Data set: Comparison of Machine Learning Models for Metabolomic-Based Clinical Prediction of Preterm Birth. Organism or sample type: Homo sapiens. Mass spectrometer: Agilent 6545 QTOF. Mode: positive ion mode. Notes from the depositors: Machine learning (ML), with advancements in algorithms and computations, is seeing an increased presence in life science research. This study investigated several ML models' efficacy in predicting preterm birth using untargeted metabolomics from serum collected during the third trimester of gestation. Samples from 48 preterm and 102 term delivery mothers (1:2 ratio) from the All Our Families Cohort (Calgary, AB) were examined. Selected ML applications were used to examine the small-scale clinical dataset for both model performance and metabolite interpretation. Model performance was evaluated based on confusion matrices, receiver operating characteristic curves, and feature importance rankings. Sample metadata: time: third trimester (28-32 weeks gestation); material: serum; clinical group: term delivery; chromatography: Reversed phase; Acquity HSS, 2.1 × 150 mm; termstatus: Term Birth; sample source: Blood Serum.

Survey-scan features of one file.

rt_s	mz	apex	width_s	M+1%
225	102.091	9.6e2	7	-
225	249.070	9.4e2	3	-
225	133.538	8.8e2	3	-
225	187.096	7.0e2	6	-
225	134.118	2.8e2	4	-
225	653.361	9.9e2	4	38
225	142.544	7.1e2	6	-
225	243.054	6.1e2	4	-
225	394.233	5.6e2	9	-
225	151.075	5.2e2	4	-
225	365.176	3.2e2	5	-
225	89.940	2.8e2	2	-
226	352.222	3.5e2	3	-
226	249.157	5.9e2	3	-
226	154.085	3.0e2	2	-
227	330.178	1.1e3	3	-
227	245.099	1.1e3	4	-
227	239.139	4.9e2	3	-
227	140.106	9.7e2	3	-
227	319.135	8.8e2	5	-
227	239.045	3.6e2	4	-
227	238.105	2.9e2	3	-
228	343.031	6.9e2	3	-
228	446.225	3.1e2	7	-
228	185.078	1.1e3	3	-
228	205.106	5.2e2	5	-
228	100.998	3.6e2	8	-
228	388.183	7.2e2	5	-
228	506.304	3.0e2	3	-
229	617.314	5.6e2	9	-
229	168.100	7.1e2	3	-
229	448.240	6.1e2	14	-
229	432.209	4.1e2	3	-
229	501.267	4.1e2	12	-
229	283.114	3.8e2	3	-
229	464.235	8.8e2	3	39
229	189.019	6.0e2	3	-
229	193.084	5.0e2	6	-
229	556.309	4.2e2	8	-
229	728.382	3.4e2	5	-
229	344.157	3.0e2	2	-
229	125.107	2.9e2	2	-
230	589.319	1.4e3	20	34
230	178.084	1.3e3	3	-
230	102.091	1.1e3	4	-
230	315.148	9.8e2	4	51
230	174.058	6.9e2	3	-
230	171.112	4.7e2	2	-
230	197.128	2.9e2	2	-
230	269.098	2.7e2	2	-
230	229.104	1.4e3	4	-
230	158.154	1.2e3	3	-
230	144.102	4.5e2	3	-
230	123.117	4.3e2	2	-
230	161.107	4.2e2	3	-
230	137.107	7.7e2	4	-
230	240.120	5.4e2	3	-
230	272.122	4.7e2	7	-
230	295.129	3.8e2	3	-
231	243.120	1.5e3	4	-
231	483.256	1.4e3	10	28
231	197.078	1.0e3	8	-
231	169.133	3.7e2	1	-
231	177.051	3.5e2	2	-
231	182.034	7.4e2	3	-
231	243.083	4.0e2	5	-
231	361.172	5.3e2	3	-
231	160.052	4.6e2	3	-
231	291.131	4.1e2	2	-
231	360.188	2.8e2	2	-
232	225.073	9.5e2	4	-
232	294.132	4.7e2	3	-
232	490.251	4.3e2	2	-
232	516.285	4.0e2	2	-
232	529.291	6.3e2	10	-
233	215.089	1.4e3	4	-
233	524.283	5.3e2	2	-
233	280.122	2.9e2	2	-
233	195.099	1.0e3	4	-
233	123.116	4.2e2	2	-
233	505.301	9.6e2	11	-
233	299.145	7.3e2	6	-
234	224.163	7.1e2	4	-
234	171.100	4.1e2	3	-
234	171.065	3.3e2	3	-
234	626.350	2.8e2	2	-
234	253.155	1.6e3	4	15
234	242.175	1.5e3	4	-
234	193.047	5.8e2	4	-
234	138.091	5.4e2	4	-
234	141.091	3.8e2	2	-
235	250.084	6.4e2	6	-
235	233.126	1.0e3	4	-
235	330.178	8.0e2	3	-
235	214.917	3.1e2	6	-
235	208.094	7.1e2	4	-
235	258.206	4.1e2	2	-
235	63.003	3.9e2	26	-
235	194.079	3.4e2	2	-
235	196.095	2.7e2	2	-
236	56.964	3.0e2	3	-
236	171.112	9.8e2	4	-
236	521.295	4.6e2	10	-
236	213.073	4.5e2	4	-
236	281.133	3.3e2	9	-
236	490.251	2.7e2	3	-
236	144.102	5.6e2	3	-
236	338.193	5.4e2	4	-
236	147.042	5.3e2	4	-
237	125.060	1.2e3	4	-
237	131.001	4.3e2	27	-
237	289.125	8.2e2	4	-
237	445.230	5.3e2	2	-
237	146.980	3.6e2	5	-
237	146.056	3.1e2	1	-
237	239.126	9.8e2	4	-
237	178.084	7.8e2	3	-
237	194.117	7.7e2	5	-
237	344.227	7.6e2	3	-
237	398.204	3.5e2	5	-
237	303.131	3.1e2	3	-
237	100.998	3.0e2	8	-
238	256.115	6.1e2	3	-
238	345.177	4.7e2	3	-
238	182.115	4.7e2	3	-
238	185.079	3.7e2	6	-
238	192.063	8.0e2	4	-
238	176.068	6.9e2	4	-
238	255.170	5.5e2	3	-
238	202.047	1.0e3	3	-
238	405.217	3.7e2	5	-
238	263.074	3.6e2	3	-
239	499.251	7.2e2	3	-
239	112.028	3.3e2	9	-
239	75.010	4.0e2	19	-
239	134.118	3.3e2	3	-
239	183.100	5.8e2	6	-
239	364.222	2.8e2	6	-
239	144.081	1.0e3	4	-
239	183.063	8.7e2	3	-
239	654.346	5.4e2	5	-
240	158.048	1.0e3	4	-
240	239.127	3.8e2	4	-
240	601.318	3.4e2	2	-
240	388.219	9.7e2	3	-
240	764.429	3.8e2	4	-
240	501.265	2.8e2	4	-
240	175.034	1.1e3	4	-
240	151.073	8.6e2	4	-
240	305.149	4.1e2	4	-
241	559.308	5.9e2	15	-
241	444.244	3.1e2	2	-
241	70.513	2.7e2	3	-
241	179.067	5.4e2	4	-
241	107.966	3.8e2	27	-
241	335.157	3.0e2	2	-
241	386.204	1.1e3	13	-
241	728.381	3.9e2	5	-
241	557.292	3.4e2	2	-
242	390.248	1.0e3	4	-
242	255.119	7.1e2	10	-
242	657.364	6.6e2	12	-
242	363.161	6.1e2	4	-
242	208.095	4.1e2	3	-
242	214.918	3.6e2	4	-
242	253.104	3.5e2	3	-
242	667.377	4.7e2	6	-
242	317.155	3.5e2	3	-
243	180.100	9.9e2	6	-
243	192.100	4.6e2	10	-
243	700.387	9.5e2	17	40
243	196.058	7.4e2	4	-
243	167.068	7.4e2	3	-
243	536.271	4.5e2	3	-
243	56.964	3.6e2	6	-
244	463.289	4.5e2	8	-
244	308.688	3.6e2	8	-
244	213.072	3.1e2	3	-
244	88.952	2.8e2	2	-
244	525.283	4.3e2	6	-
244	260.185	4.2e2	2	-
244	169.084	3.5e2	2	-
244	111.968	2.8e2	5	-
244	184.169	2.8e2	2	-
245	225.074	4.9e2	4	-
245	524.283	7.3e2	8	40
245	191.128	3.3e2	3	-
245	366.238	1.6e3	3	-
245	542.300	7.9e2	18	-
245	616.369	6.9e2	11	-
245	115.040	5.8e2	6	-
245	507.821	3.3e2	2	-
245	165.049	3.0e2	2	-
246	243.120	1.5e3	4	-
246	100.076	9.7e2	12	-
246	275.080	7.7e2	5	-
246	89.940	3.1e2	5	-
246	257.099	3.0e2	2	-
246	640.360	8.6e2	11	-
246	449.243	4.0e2	6	-
246	612.335	3.3e2	13	-
246	259.115	7.4e2	11	-
246	414.198	2.6e2	2	-
247	316.686	4.5e2	3	-
247	632.363	4.1e2	4	-
247	100.998	3.0e2	10	-
247	594.324	1.1e3	14	33
247	289.152	5.1e2	17	-
247	138.054	2.8e2	2	-
247	441.246	7.2e2	7	-
247	289.125	4.7e2	4	-
247	335.658	3.3e2	3	-
248	125.986	9.4e2	103	-
248	142.976	2.7e2	3	-
248	398.204	4.6e2	10	-
248	188.065	4.5e2	3	-
248	211.143	4.5e2	4	-
248	215.090	3.3e2	2	-
248	199.094	3.1e2	3	-
248	278.098	3.0e2	1	-
248	202.084	8.9e2	4	-
248	255.084	7.8e2	3	-
248	115.964	4.3e2	77	-
248	307.162	3.2e2	2	-
248	601.318	2.8e2	6	-
249	186.068	1.1e3	3	-
249	163.073	6.1e2	4	-
249	126.091	2.7e2	2	-
249	271.115	6.3e2	6	-
249	235.094	4.3e2	3	-
249	70.513	2.9e2	3	-
249	499.251	2.7e2	3	-
250	241.104	1.5e3	4	-
250	201.110	5.6e2	4	-
250	221.128	3.2e2	2	-
250	516.285	2.8e2	7	-
250	245.186	1.5e3	3	-
250	509.272	5.7e2	17	-
250	152.036	5.2e2	2	-
250	446.225	4.0e2	2	-
250	253.154	3.6e2	1	-
251	172.549	5.3e2	4	-
251	200.164	4.6e2	3	-
251	95.049	3.9e2	4	-
251	449.243	3.0e2	2	-
251	213.072	4.8e2	4	-
251	765.415	4.4e2	18	-
251	202.596	4.0e2	3	-
251	180.065	1.4e3	3	-
251	202.047	7.4e2	3	-
251	333.150	7.4e2	3	-
252	626.351	1.3e3	22	36
252	364.222	7.4e2	13	-
252	224.029	6.9e2	3	-
252	160.133	5.7e2	4	-
252	372.496	4.6e2	2	-
252	550.260	4.0e2	2	-
252	291.167	9.3e2	6	-
252	345.178	3.4e2	3	-
253	193.143	1.3e3	6	-
253	350.206	3.8e2	2	-
253	197.115	3.5e2	5	-
253	213.012	6.5e2	2	-
253	407.188	4.2e2	3	-
254	812.458	3.9e2	14	-
254	778.445	2.9e2	4	-
254	56.964	2.7e2	5	-
254	362.240	9.1e2	3	-
254	269.136	7.0e2	4	-
254	610.319	4.2e2	5	-
254	598.344	3.4e2	4	-
254	288.180	3.5e2	2	-
254	538.298	3.0e2	2	-
255	415.512	1.2e3	3	62
255	614.780	1.1e3	3	69
255	811.455	9.8e2	15	-
255	625.771	3.8e2	2	-
255	513.303	3.7e2	2	-
255	580.314	3.4e2	7	-
255	714.401	3.2e2	2	-
255	418.229	3.1e2	4	-
255	521.749	5.7e2	3	-
255	311.886	4.0e2	2	-
255	950.516	3.0e2	3	-
255	229.104	1.2e3	5	-
255	353.490	7.5e2	3	63
255	622.762	4.7e2	2	-
255	723.402	3.7e2	8	-
255	142.976	3.6e2	2	-
256	705.392	1.0e3	13	41
256	635.351	8.5e2	5	49
256	136.562	6.0e2	5	-
256	727.436	4.3e2	12	-
256	347.900	4.3e2	2	-
256	686.806	3.9e2	2	84
256	670.376	6.4e2	15	50
256	101.949	6.0e2	34	-
256	463.529	5.1e2	3	75
256	504.777	4.5e2	6	-
256	175.073	3.5e2	3	-
256	253.140	3.4e2	2	-
256	258.169	3.3e2	2	-
257	223.144	1.6e3	3	-
257	203.138	1.5e3	3	-
257	632.300	1.4e3	4	74
257	303.156	8.1e2	3	-
257	478.309	3.5e2	2	-
257	111.968	3.2e2	7	-
257	152.107	4.2e2	3	-
257	208.094	7.0e2	3	-
257	364.723	3.3e2	8	-
258	186.149	1.5e3	4	-
258	314.216	1.1e3	3	-
258	273.130	6.6e2	4	-
258	177.052	4.2e2	4	-
258	297.189	4.0e2	4	-
258	175.034	1.3e3	4	-
258	737.419	1.1e3	22	-
258	191.068	1.1e3	3	-
258	118.123	1.1e3	220	-
258	372.220	4.0e2	11	-
258	513.268	3.7e2	5	-
258	255.119	3.6e2	7	-
258	712.387	3.5e2	7	-
258	654.372	3.1e2	4	-
258	238.180	1.6e3	3	-
258	552.314	6.3e2	6	-
258	574.356	3.1e2	3	-
259	420.258	3.9e2	10	-
259	391.192	2.9e2	6	-
259	363.198	1.2e3	4	-
259	432.279	7.9e2	3	-
259	194.115	7.7e2	4	-
259	441.738	6.6e2	11	-
259	169.085	3.0e2	4	-
259	224.126	4.9e2	7	-
259	668.360	3.4e2	6	-
259	100.075	2.9e2	2	-
260	419.756	7.3e2	11	-
260	876.485	3.5e2	12	-
260	560.311	5.7e2	10	-
260	125.071	4.8e2	3	-
260	738.421	4.7e2	26	-
260	442.240	4.2e2	12	-
260	450.743	4.1e2	11	-
260	197.078	3.3e2	4	-
260	196.050	7.6e2	3	-
260	386.204	7.5e2	4	-
260	456.248	6.8e2	4	-
260	275.137	5.5e2	4	-
260	528.290	5.4e2	12	-
260	620.340	5.0e2	14	-
260	182.985	4.0e2	69	-
260	131.001	3.6e2	3	-
261	251.125	1.1e3	4	-
261	781.444	6.8e2	16	-
261	176.065	6.5e2	4	-
261	746.419	5.8e2	10	-
261	214.105	4.1e2	3	-
261	70.513	3.3e2	2	-
261	100.112	2.9e2	3	-
261	165.102	8.9e2	3	-
261	376.656	5.4e2	3	-
261	923.525	5.4e2	9	-
261	430.748	4.1e2	7	-
261	501.871	1.0e3	3	83
261	400.220	7.6e2	15	-
261	744.320	6.7e2	4	88
261	489.223	6.1e2	4	58
261	709.408	4.0e2	6	-
261	193.997	3.7e2	19	-
261	779.430	3.1e2	10	-
262	816.460	5.2e2	12	-
262	583.310	3.5e2	7	-
262	752.304	2.9e2	2	-
262	247.141	7.5e2	4	-
262	114.091	5.7e2	4	-
262	456.259	4.1e2	3	-
262	555.313	3.9e2	16	-
262	134.118	2.9e2	4	-
263	139.075	9.8e2	6	-
263	721.389	4.6e2	5	-
263	438.742	3.5e2	2	-
263	243.120	3.0e2	2	-
263	303.141	1.0e3	6	-
263	248.126	6.2e2	3	-
263	166.122	4.4e2	3	-
263	597.821	3.0e2	2	-
263	89.940	2.9e2	5	-
263	506.779	4.7e2	13	-
263	63.003	4.2e2	10	-
263	173.108	4.2e2	4	-
263	246.023	3.9e2	3	-
263	765.436	3.7e2	10	-
264	135.946	4.4e2	60	-
264	377.177	3.5e2	2	-
264	239.088	7.9e2	15	-
264	235.070	6.6e2	3	-
264	227.088	4.6e2	3	-
264	501.293	1.0e3	8	-
